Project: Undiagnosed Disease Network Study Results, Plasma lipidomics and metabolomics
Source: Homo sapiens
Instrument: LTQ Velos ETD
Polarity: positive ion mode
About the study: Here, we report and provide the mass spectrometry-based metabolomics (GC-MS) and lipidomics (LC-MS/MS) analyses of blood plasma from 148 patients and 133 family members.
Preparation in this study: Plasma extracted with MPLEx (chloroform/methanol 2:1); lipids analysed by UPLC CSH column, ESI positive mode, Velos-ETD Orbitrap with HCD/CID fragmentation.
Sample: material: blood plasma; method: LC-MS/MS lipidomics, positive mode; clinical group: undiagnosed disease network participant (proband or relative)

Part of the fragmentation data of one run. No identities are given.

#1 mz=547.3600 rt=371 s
mz <- c(529.1611, 530.3672, 487.2346, 488.3336, 511.4156, 515.3864, 489.4821, 501.6950, 427.4572, 510.3491, 445.5251, 502.5471, 361.1378, 281.1838)
ab <- c(999, 529, 444, 214, 214, 152, 139, 109, 108, 93, 91, 83, 81, 77)

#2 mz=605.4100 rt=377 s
mz <- c(547.2908, 546.3697, 587.2612, 545.1337, 588.3862, 523.1889, 519.9978, 573.4251)
ab <- c(999, 260, 191, 68, 52, 34, 24, 23)

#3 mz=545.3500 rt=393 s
mz <- c(184.0435, 527.3025, 185.0127, 526.3463)
ab <- c(999, 995, 240, 115)

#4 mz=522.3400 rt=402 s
mz <- c(184.0733, 185.0770, 186.0779, 458.4065, 486.4019, 504.3336, 104.1069, 468.3926, 504.4150, 522.3452)
ab <- c(999, 398, 277, 53, 38, 34, 31, 25, 23, 21)

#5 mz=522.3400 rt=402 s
mz <- c(504.3355, 184.0175, 185.0169, 186.0315, 503.4909, 486.4779, 485.4006, 457.4399, 468.4717, 467.4001, 458.4077, 502.3123)
ab <- c(999, 735, 332, 225, 131, 72, 67, 35, 34, 33, 33, 31)

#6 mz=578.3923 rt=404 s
mz <- c(520.3438, 560.4477, 559.4446, 561.3776, 546.4066, 545.3885, 523.2874, 519.3772, 569.4748, 542.4876, 265.2501, 479.3611, 528.5544, 493.3548)
ab <- c(999, 686, 380, 194, 163, 146, 112, 61, 53, 48, 39, 39, 34, 34)

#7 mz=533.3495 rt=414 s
mz <- c(515.3893, 497.3763, 516.3763, 253.1204, 392.3570, 525.0254, 473.4494, 403.4138, 477.3552, 377.3333, 277.2644, 198.1128, 479.3487, 295.1872)
ab <- c(999, 350, 293, 219, 130, 109, 109, 82, 78, 76, 63, 59, 55, 52)

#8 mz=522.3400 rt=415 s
mz <- c(184.0734, 104.1068, 185.0770, 186.0779, 522.3462, 105.1102, 504.3360, 458.4080, 106.1105, 486.4007)
ab <- c(999, 460, 436, 281, 270, 137, 122, 35, 22, 20)

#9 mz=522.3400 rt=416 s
mz <- c(504.3467, 184.0453, 503.3823, 185.0477, 186.1260, 502.3755, 486.4069, 485.4356, 458.3885)
ab <- c(999, 196, 193, 93, 44, 35, 34, 25, 21)

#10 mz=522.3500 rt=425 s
mz <- c(461.2038, 184.0733, 522.3439, 167.9797, 104.1068, 185.0770, 186.0778, 504.3363, 105.1102, 458.4072, 479.2136, 486.4016, 457.4073, 503.4110)
ab <- c(999, 373, 224, 222, 178, 148, 100, 67, 62, 34, 33, 27, 26, 23)

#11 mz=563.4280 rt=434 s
mz <- c(339.2503, 563.4272, 247.1671)
ab <- c(999, 286, 135)

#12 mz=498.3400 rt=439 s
mz <- c(184.0732, 185.0769, 186.0777, 104.1068, 480.3357)
ab <- c(999, 449, 312, 39, 28)

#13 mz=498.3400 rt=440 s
mz <- c(480.2971, 184.0066, 185.0096, 479.3336, 186.0118, 478.2817)
ab <- c(999, 867, 372, 329, 262, 45)

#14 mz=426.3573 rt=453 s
mz <- c(367.2585, 265.2227, 297.1623, 283.1642, 269.1364, 311.1951, 255.1432, 247.2300, 241.0967, 227.1255, 157.0524, 325.3228, 149.0506, 195.2030)
ab <- c(999, 282, 240, 236, 213, 195, 184, 157, 103, 66, 65, 51, 39, 38)

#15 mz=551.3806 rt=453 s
mz <- c(146.9818, 492.3075, 346.3334, 551.3815, 368.3149)
ab <- c(999, 969, 551, 196, 69)

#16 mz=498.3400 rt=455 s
mz <- c(184.0735, 104.1069, 185.0771, 186.0779, 498.3468, 105.1102, 480.3362, 479.3304)
ab <- c(999, 425, 391, 266, 158, 133, 74, 23)

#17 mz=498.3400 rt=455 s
mz <- c(479.3391, 480.3118, 184.0279, 185.0087, 104.0928, 186.0358, 478.3029, 105.0846)
ab <- c(999, 984, 366, 134, 87, 66, 49, 40)

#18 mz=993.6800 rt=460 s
mz <- c(184.0734, 497.3434, 104.1069, 496.3402, 498.3463, 185.0771, 105.1102, 479.3327, 478.3293, 480.3366, 186.0778, 124.9998, 258.1101)
ab <- c(999, 697, 613, 485, 454, 193, 122, 110, 78, 69, 63, 30, 28)

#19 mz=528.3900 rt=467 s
mz <- c(184.0732, 528.3938, 104.1069, 510.3824, 354.9068, 447.3329, 271.1404, 401.3992, 214.8514, 241.7918)
ab <- c(999, 486, 441, 127, 35, 29, 28, 27, 25, 23)

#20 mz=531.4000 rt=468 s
mz <- c(184.0733, 104.1068, 185.0770, 186.0777, 531.4042, 105.1101, 513.3947, 348.3393)
ab <- c(999, 432, 357, 265, 214, 140, 111, 28)

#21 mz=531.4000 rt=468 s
mz <- c(513.4311, 512.4570, 184.0706, 185.0705, 186.0556, 511.4607)
ab <- c(999, 351, 219, 87, 42, 37)

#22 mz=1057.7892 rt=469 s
mz <- c(529.3999, 184.0734, 104.1069, 511.3894, 530.4011, 258.1103, 124.9999, 346.3337)
ab <- c(999, 951, 549, 197, 35, 28, 27, 26)

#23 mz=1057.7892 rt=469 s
mz <- c(529.4032, 632.4858, 511.3948, 543.4232, 528.5372, 530.3438)
ab <- c(999, 342, 161, 66, 36, 25)

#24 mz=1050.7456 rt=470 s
mz <- c(184.0733, 104.1068, 522.3555, 529.3995, 511.3889, 504.3449, 258.1100, 124.9998)
ab <- c(999, 558, 495, 495, 93, 92, 32, 29)

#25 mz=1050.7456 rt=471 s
mz <- c(529.3879, 522.3453, 632.4988, 625.4478, 511.3673, 504.3257, 536.4293, 543.4016, 528.5676, 631.8450, 523.3353)
ab <- c(999, 971, 314, 304, 158, 150, 72, 62, 39, 25, 25)

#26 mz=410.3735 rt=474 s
mz <- c(352.3066, 392.3993, 393.2150, 308.2833, 294.2743, 322.2162, 350.2265, 391.3687, 338.1946, 374.3158, 165.0437, 410.3678, 280.2631, 265.3152)
ab <- c(999, 146, 109, 67, 65, 48, 47, 41, 39, 36, 33, 33, 31, 30)

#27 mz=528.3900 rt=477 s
mz <- c(184.0733, 104.1068, 528.3939, 510.3825, 472.1278, 345.3270, 258.1099)
ab <- c(999, 542, 486, 158, 39, 25, 25)

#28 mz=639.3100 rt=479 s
mz <- c(583.2491, 527.1862, 582.2465, 526.1832, 639.3115, 394.0895, 395.0917, 393.0861, 338.0266, 337.0238, 471.1236, 470.1212, 339.0284)
ab <- c(999, 300, 235, 156, 154, 79, 76, 48, 32, 29, 27, 24, 24)

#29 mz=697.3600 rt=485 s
mz <- c(637.2778, 638.3340, 659.3784, 679.4889)
ab <- c(999, 449, 181, 31)

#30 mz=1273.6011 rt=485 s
mz <- c(581.2421, 525.1857, 637.3049, 393.0872, 1227.2159, 265.2185, 337.0259, 339.2023, 617.6915, 627.1198, 326.0952, 454.0051, 632.4691, 1000.3733)
ab <- c(999, 242, 233, 111, 49, 49, 48, 43, 43, 42, 42, 41, 40, 39)

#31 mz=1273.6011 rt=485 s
mz <- c(637.2919, 581.2278, 525.1547, 469.0731)
ab <- c(999, 387, 155, 21)

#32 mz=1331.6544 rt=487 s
mz <- c(1284.1075, 1247.0134, 1295.9491, 1289.2089, 659.3980, 695.8259, 699.4467, 660.4181, 1287.4655, 1311.7594, 1168.7267, 719.3945, 1125.4291, 993.4462)
ab <- c(999, 806, 742, 712, 655, 587, 537, 521, 427, 345, 305, 250, 191, 164)

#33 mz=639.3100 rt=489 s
mz <- c(583.2485, 527.1860, 582.2457, 639.3110, 526.1833, 394.0895, 395.0916, 393.0851, 338.0271, 337.0230, 471.1237, 339.0285, 525.1726)
ab <- c(999, 296, 198, 148, 122, 74, 67, 42, 27, 26, 25, 21, 20)

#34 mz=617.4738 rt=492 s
mz <- c(337.2135, 339.2235, 599.4802, 338.2591, 535.3167, 600.4294)
ab <- c(999, 933, 146, 111, 65, 55)

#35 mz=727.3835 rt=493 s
mz <- c(669.3319, 613.2683, 369.1832, 557.2039, 727.3900, 526.1663, 525.1496, 469.0841, 99.0651, 535.5208, 659.2169, 506.2184, 553.8391, 195.9035)
ab <- c(999, 766, 347, 187, 72, 56, 56, 51, 43, 40, 39, 37, 37, 36)

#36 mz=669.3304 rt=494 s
mz <- c(369.1830, 613.2701, 557.2071, 669.3327, 313.1206, 181.0264, 283.1098, 245.0941, 501.1447, 383.1991, 339.1725, 353.1878, 227.0471, 189.0316)
ab <- c(999, 977, 545, 466, 284, 169, 112, 73, 35, 33, 30, 28, 28, 27)

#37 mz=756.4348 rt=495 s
mz <- c(669.3313, 613.2690, 369.1822, 557.2059, 313.1199, 670.3380, 614.2754, 283.1094, 181.0260, 245.0938)
ab <- c(999, 954, 496, 283, 95, 57, 47, 35, 35, 25)

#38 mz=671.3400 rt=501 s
mz <- c(615.2751, 370.1858, 614.2712, 369.1822, 559.2123, 371.1884, 558.2092, 181.0260, 314.1228, 313.1201, 315.1252, 283.1092, 245.0934, 284.1126)
ab <- c(999, 676, 447, 425, 419, 405, 319, 198, 181, 176, 91, 77, 64, 63)

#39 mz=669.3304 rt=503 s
mz <- c(613.2692, 369.1824, 557.2065, 669.3317, 313.1201, 181.0261, 283.1096, 245.0936, 339.1723, 501.1443, 383.1980, 227.0475, 189.0310, 353.1867)
ab <- c(999, 998, 572, 464, 284, 172, 116, 79, 39, 37, 29, 26, 26, 24)

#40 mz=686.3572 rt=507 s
mz <- c(184.0732, 627.3177, 468.0407, 368.0128, 659.2222, 243.1616, 434.7905, 163.0547, 299.7082, 427.9468, 200.2550, 131.1056)
ab <- c(999, 151, 135, 134, 134, 126, 123, 114, 110, 107, 99, 92)

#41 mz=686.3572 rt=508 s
mz <- c(669.4290, 601.4068, 628.5519, 627.4220, 668.5784, 626.5762, 602.2726, 596.3265, 667.6337, 599.9281, 605.2241, 184.0613, 430.2156, 448.3189)
ab <- c(999, 426, 396, 303, 246, 166, 146, 144, 128, 113, 112, 96, 88, 77)

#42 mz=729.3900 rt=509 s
mz <- c(671.5508, 669.2867, 644.5449, 711.5078, 670.3999, 647.4226, 693.4061, 609.3630, 712.3688, 697.5961, 643.7991, 684.8572, 645.6124, 685.7388)
ab <- c(999, 398, 344, 328, 275, 214, 151, 100, 81, 74, 67, 64, 58, 54)

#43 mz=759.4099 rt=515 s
mz <- c(401.2084, 245.0937, 701.3553, 241.0627, 677.4024, 301.1556, 189.0309, 371.1999, 164.9198, 315.1409)
ab <- c(999, 191, 130, 109, 49, 40, 40, 36, 26, 22)

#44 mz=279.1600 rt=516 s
mz <- c(205.0692, 261.2463, 149.0207, 243.2578, 137.1133, 151.1584, 209.1469, 223.1965, 195.1253, 181.0854, 81.1051, 109.0855, 165.1733, 177.2083)
ab <- c(999, 312, 247, 165, 90, 90, 88, 74, 73, 64, 61, 53, 44, 40)

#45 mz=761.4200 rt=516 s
mz <- c(402.2123, 403.2147, 401.2087, 703.3660, 245.0938, 679.4174, 164.9206, 641.4069, 241.0624, 246.0969, 242.0650, 184.0737, 678.4114, 189.0307)
ab <- c(999, 809, 605, 240, 232, 179, 141, 133, 118, 97, 96, 88, 84, 59)

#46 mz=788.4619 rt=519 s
mz <- c(401.2086, 245.0937, 241.0627, 701.3574, 189.0312, 184.0733, 371.1982, 301.1571)
ab <- c(999, 207, 118, 109, 50, 34, 33, 30)

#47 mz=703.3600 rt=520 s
mz <- c(402.2120, 403.2145, 401.2085, 245.0935, 246.0972, 189.0312, 241.0622, 242.0656, 247.0993, 190.0347, 243.0681, 191.0354, 301.1563, 302.1586)
ab <- c(999, 864, 642, 467, 315, 271, 243, 184, 129, 90, 64, 35, 34, 28)

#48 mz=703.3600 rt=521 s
mz <- c(402.2455, 403.2473, 401.2445, 647.4340, 245.0929, 646.3851, 246.0876, 372.2182, 241.0322, 189.0678, 371.2866, 645.5113)
ab <- c(999, 867, 606, 96, 49, 41, 35, 28, 27, 25, 22, 21)

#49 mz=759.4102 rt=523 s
mz <- c(401.2085, 701.3578, 245.0938, 241.0624, 301.1538, 677.4028, 189.0317, 371.2017, 298.1347, 603.4154, 333.9651, 549.5499, 360.1671, 155.9998)
ab <- c(999, 181, 175, 81, 55, 48, 34, 28, 28, 26, 23, 22, 22, 22)

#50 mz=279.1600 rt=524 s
mz <- c(205.0345, 261.1805, 148.9845, 243.1748, 209.1339, 195.1637, 137.0896, 151.1772, 165.0728, 223.2088, 179.0839, 95.1257, 123.0401, 177.1659)
ab <- c(999, 331, 206, 181, 82, 82, 80, 73, 72, 71, 60, 60, 53, 45)

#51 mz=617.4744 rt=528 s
mz <- c(339.2575, 337.2554, 599.5245, 338.2826, 600.5292, 335.2315)
ab <- c(999, 308, 64, 31, 24, 22)

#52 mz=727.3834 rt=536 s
mz <- c(669.3839, 639.2422, 449.9877, 579.3061, 473.3651, 664.4459, 613.3724, 663.4157, 709.5092, 642.6955, 645.5356, 567.3818, 570.1425, 657.7164)
ab <- c(999, 354, 299, 278, 257, 234, 181, 158, 157, 149, 131, 124, 75, 70)

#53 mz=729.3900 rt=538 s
mz <- c(670.4054, 669.5325, 671.4652, 711.5042, 644.6185, 613.7678, 693.3752, 647.2534, 614.4402, 643.4028, 565.1878, 641.3770, 637.5942, 609.4184)
ab <- c(999, 420, 391, 157, 115, 84, 73, 66, 62, 45, 43, 41, 37, 35)

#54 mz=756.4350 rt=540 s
mz <- c(613.2692, 669.3320, 369.1824, 557.2063, 313.1198, 283.1094, 181.0263, 245.0937, 383.1982, 339.1719)
ab <- c(999, 625, 512, 405, 187, 71, 54, 36, 22, 20)

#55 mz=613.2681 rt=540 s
mz <- c(313.1202, 557.2064, 613.2694, 369.1826, 283.1096, 245.0937, 501.1438, 181.0263, 227.0470, 189.0313, 327.1366, 297.1251, 257.0581, 239.0472)
ab <- c(999, 791, 378, 288, 125, 87, 83, 76, 54, 41, 28, 27, 22, 21)

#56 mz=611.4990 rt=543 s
mz <- c(593.4590, 355.1510, 553.3234, 529.2671, 526.4273, 356.1391, 551.3151, 469.4477, 511.3451, 506.5007, 567.4431, 555.4765, 548.5577, 524.5059)
ab <- c(999, 423, 349, 347, 344, 307, 291, 255, 193, 169, 151, 143, 137, 133)

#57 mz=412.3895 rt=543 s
mz <- c(301.1415, 128.9536, 395.3272, 136.9886, 313.2539, 372.7085, 112.0581, 285.8228, 403.7665, 369.4116)
ab <- c(999, 502, 335, 285, 279, 265, 256, 251, 245, 244)

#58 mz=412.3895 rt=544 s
mz <- c(395.2992, 394.2889, 352.3500, 353.3138, 343.2787, 371.3275, 301.2707, 354.2314, 329.3612, 297.2400, 326.7123, 315.2415, 376.2795, 256.9950)
ab <- c(999, 276, 264, 169, 155, 110, 110, 90, 86, 74, 72, 71, 68, 66)

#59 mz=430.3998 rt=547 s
mz <- c(413.3544, 412.4628, 403.4281, 311.3123, 370.1359, 371.2606, 373.0819, 372.1893, 395.4586, 387.7781, 385.4579, 321.0797, 317.3885, 331.2023)
ab <- c(999, 466, 264, 262, 169, 168, 112, 104, 97, 91, 90, 83, 83, 79)

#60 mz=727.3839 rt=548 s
mz <- c(624.2574, 669.4508, 645.3397, 727.3768, 546.3745, 668.3798, 709.3250, 623.2418, 642.3752, 667.3700, 710.5828, 675.6457, 718.2482, 654.3307)
ab <- c(999, 553, 456, 373, 301, 286, 201, 174, 132, 115, 73, 67, 58, 57)

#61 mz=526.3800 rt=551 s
mz <- c(184.0733, 104.1068, 185.0770, 526.3772, 186.0777, 105.1101, 508.3669, 343.3119)
ab <- c(999, 454, 406, 308, 256, 139, 132, 24)

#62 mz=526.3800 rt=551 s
mz <- c(508.3762, 507.4186, 184.0464, 185.0594, 186.0602, 506.3864)
ab <- c(999, 352, 203, 86, 47, 41)

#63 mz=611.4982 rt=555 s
mz <- c(593.5493, 579.4665, 355.1043, 523.4179, 524.5024, 356.0372, 485.4384, 553.3880, 594.3904, 473.2888, 555.1987, 551.4148, 219.1212, 592.4186)
ab <- c(999, 462, 344, 308, 271, 254, 248, 210, 210, 205, 156, 130, 119, 116)

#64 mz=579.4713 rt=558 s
mz <- c(561.5125, 560.5064, 377.4139, 543.4898, 407.4099, 391.3801, 185.0956, 542.6585, 389.3445, 524.4527, 403.4068, 435.4117, 263.2486, 421.4337)
ab <- c(999, 207, 168, 112, 52, 49, 49, 44, 42, 30, 28, 27, 26, 24)

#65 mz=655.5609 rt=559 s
mz <- c(597.4816, 375.2060, 524.4356, 599.2822, 638.4684, 637.5418, 611.6373, 570.2979, 623.5425, 573.5553, 595.5477, 531.6403, 374.3556, 565.5737)
ab <- c(999, 605, 594, 516, 325, 309, 301, 272, 235, 187, 157, 144, 135, 118)

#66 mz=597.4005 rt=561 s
mz <- c(219.1743, 565.3841, 579.4375)
ab <- c(999, 338, 49)

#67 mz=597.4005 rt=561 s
mz <- c(219.1667, 565.4073, 579.5718, 580.3301, 578.9427, 524.1682)
ab <- c(999, 264, 217, 134, 44, 43)

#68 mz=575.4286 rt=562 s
mz <- c(557.4487, 539.4495, 295.2055, 297.1972, 521.5450, 403.3483, 387.3239, 461.3551, 463.3461, 558.4122)
ab <- c(999, 192, 116, 116, 72, 62, 60, 38, 26, 20)

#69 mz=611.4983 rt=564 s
mz <- c(526.2825, 593.4013, 418.3909, 558.4628, 511.2982, 355.1526, 553.4563, 356.1035, 551.3619, 594.4474, 527.3516, 579.5013, 575.4885, 567.3339)
ab <- c(999, 304, 288, 258, 131, 113, 109, 98, 91, 90, 75, 72, 68, 56)

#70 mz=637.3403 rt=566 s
mz <- c(353.1874, 637.3441, 581.2900, 581.2143, 525.2282, 525.1639, 165.0312, 297.1249, 393.0864, 241.0624, 337.0233, 619.3984, 229.0992, 355.2167)
ab <- c(999, 918, 748, 275, 190, 143, 142, 114, 80, 80, 32, 28, 26, 23)

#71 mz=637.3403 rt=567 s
mz <- c(581.2729, 353.1715, 525.2139, 619.4885)
ab <- c(999, 104, 53, 23)

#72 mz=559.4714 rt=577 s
mz <- c(541.4320, 559.4634, 523.4020, 542.4310, 417.4265, 447.3148, 505.5085, 524.4456, 389.3310, 461.4063, 397.3016, 429.3425, 475.4658, 403.3473)
ab <- c(999, 715, 589, 133, 115, 114, 110, 95, 78, 73, 70, 62, 62, 61)

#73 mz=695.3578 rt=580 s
mz <- c(637.2972, 613.2374, 610.1696, 635.3043, 677.3774, 597.5230, 657.3359, 650.8879, 453.2633, 575.4008, 678.3892, 665.4674, 686.3223, 457.2639)
ab <- c(999, 431, 410, 384, 335, 216, 196, 175, 144, 138, 125, 123, 114, 104)

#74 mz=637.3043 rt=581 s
mz <- c(581.2485, 393.0651, 525.1581, 337.0149, 469.1060, 413.1217, 449.1485, 363.1388, 619.5546)
ab <- c(999, 758, 263, 226, 170, 106, 72, 58, 39)

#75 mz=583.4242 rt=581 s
mz <- c(128.9528, 527.1860, 468.4445, 342.2696, 220.2576, 485.1220, 341.3711)
ab <- c(999, 781, 683, 598, 528, 492, 483)

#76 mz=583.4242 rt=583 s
mz <- c(565.5293, 527.2928, 523.4728, 525.3826, 501.1157, 487.4157, 509.2357, 566.6144, 526.3075, 539.6614, 496.3800, 219.2445, 499.0856, 547.5045)
ab <- c(999, 550, 466, 403, 325, 256, 230, 209, 205, 177, 174, 174, 166, 156)

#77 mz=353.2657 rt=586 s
mz <- c(335.3144, 336.4045, 266.2845, 293.3444, 308.3649, 109.0160, 151.1027, 265.1792, 195.2463, 309.3358, 304.1307, 303.3724, 217.2228, 297.1747)
ab <- c(999, 456, 392, 151, 140, 109, 100, 91, 83, 81, 68, 67, 63, 63)

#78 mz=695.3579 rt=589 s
mz <- c(637.3356, 677.5016, 635.4199, 610.0721, 613.3302, 610.9932, 597.3569, 612.6106, 578.6641, 595.3814, 650.7343, 678.4872, 553.1931, 453.2341)
ab <- c(999, 430, 422, 304, 292, 104, 102, 94, 78, 78, 73, 70, 64, 62)

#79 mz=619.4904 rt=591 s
mz <- c(339.2694, 340.2389, 601.4920, 337.2707, 341.2851, 602.5522)
ab <- c(999, 97, 80, 36, 34, 25)

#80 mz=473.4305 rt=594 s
mz <- c(244.0335, 173.0777, 228.1432, 209.1060, 286.2392, 163.1682, 226.1098, 191.1012, 198.0990, 131.0350, 149.1156, 208.1291, 227.1302, 314.3599)
ab <- c(999, 456, 257, 204, 196, 153, 152, 131, 108, 88, 75, 56, 56, 46)

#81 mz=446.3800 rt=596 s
mz <- c(428.4785, 429.3413, 430.2303, 386.3308, 245.2489, 411.4694, 312.3443, 387.2705, 361.1143, 400.3738, 372.3033, 402.8520, 362.1363, 313.2811)
ab <- c(999, 466, 415, 312, 235, 199, 191, 162, 129, 113, 101, 94, 82, 74)

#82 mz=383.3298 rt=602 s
mz <- c(365.3258, 383.3348, 366.3175, 323.2296, 175.1595, 239.2087, 157.1354, 285.2880, 257.2458, 247.2939, 271.2779, 347.3167, 145.0696, 171.1870)
ab <- c(999, 708, 175, 122, 95, 93, 78, 73, 72, 72, 69, 62, 54, 53)

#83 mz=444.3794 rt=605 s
mz <- c(427.3961, 426.4051, 362.8816, 386.2025, 383.9075, 311.3847, 399.9687, 327.1061, 387.0433, 384.9060, 343.0950, 409.3745, 222.2487, 416.1114)
ab <- c(999, 479, 334, 325, 238, 202, 200, 188, 114, 106, 93, 87, 86, 82)

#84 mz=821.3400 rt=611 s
mz <- c(761.6032, 739.4724, 736.2037, 763.4770, 777.1970, 736.9209, 762.5997, 802.8438, 778.2758, 769.3033, 363.9340, 634.0827, 681.6672, 795.2714)
ab <- c(999, 836, 367, 279, 248, 203, 165, 135, 114, 110, 102, 95, 87, 78)

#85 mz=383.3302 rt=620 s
mz <- c(365.2965, 323.2845, 253.2355, 157.0743, 163.1639, 247.2943, 271.3038, 355.3203, 257.3111, 239.1747, 213.1878, 366.4456, 295.2368, 301.3282)
ab <- c(999, 245, 152, 123, 111, 92, 83, 77, 75, 73, 67, 66, 61, 60)

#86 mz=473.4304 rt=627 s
mz <- c(244.1265, 228.1649, 286.3537, 173.1093, 198.2465, 314.2709, 163.1195, 209.1171, 227.1473, 181.1486, 226.1368, 340.3170, 271.3195, 315.3511)
ab <- c(999, 957, 783, 410, 396, 306, 260, 242, 231, 222, 180, 159, 145, 141)

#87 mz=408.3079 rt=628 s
mz <- c(221.1264, 250.1462, 362.2432, 266.1302, 249.0874, 220.1538, 222.1718, 294.2037, 334.2775, 390.3462, 391.3250, 295.0992, 323.0115, 323.9839)
ab <- c(999, 866, 850, 775, 449, 382, 265, 207, 95, 83, 51, 47, 40, 34)

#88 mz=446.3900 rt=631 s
mz <- c(428.4246, 430.1293, 429.3185, 404.3352, 177.0971, 386.1570, 361.0415, 411.2881, 361.9780, 388.2785, 426.7175, 400.4545, 438.2475, 387.0458)
ab <- c(999, 473, 441, 267, 258, 242, 198, 175, 174, 166, 118, 105, 104, 87)

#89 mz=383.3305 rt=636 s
mz <- c(365.3716, 323.2333, 366.4129, 239.2386, 355.4183, 325.2923, 301.1263, 299.1917, 145.1283, 327.3606, 157.1487, 219.2499, 253.2898, 163.2035)
ab <- c(999, 158, 150, 121, 112, 109, 101, 87, 79, 78, 76, 75, 66, 65)

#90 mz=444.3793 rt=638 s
mz <- c(426.2444, 427.3064, 311.3028, 362.9424, 386.2578, 387.0577, 383.9972, 359.0296, 359.9230, 429.1420, 400.0406, 310.1873, 385.0858, 357.2445)
ab <- c(999, 774, 535, 407, 336, 313, 295, 239, 216, 197, 145, 141, 141, 139)

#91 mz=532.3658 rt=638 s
mz <- c(128.9535, 513.4282, 371.1620, 496.4171, 310.9061, 277.2169, 478.6856, 444.1900, 448.3319, 187.0947, 434.2979, 446.8474, 131.0000, 301.9185)
ab <- c(999, 836, 747, 708, 603, 490, 405, 396, 391, 345, 330, 328, 310, 308)
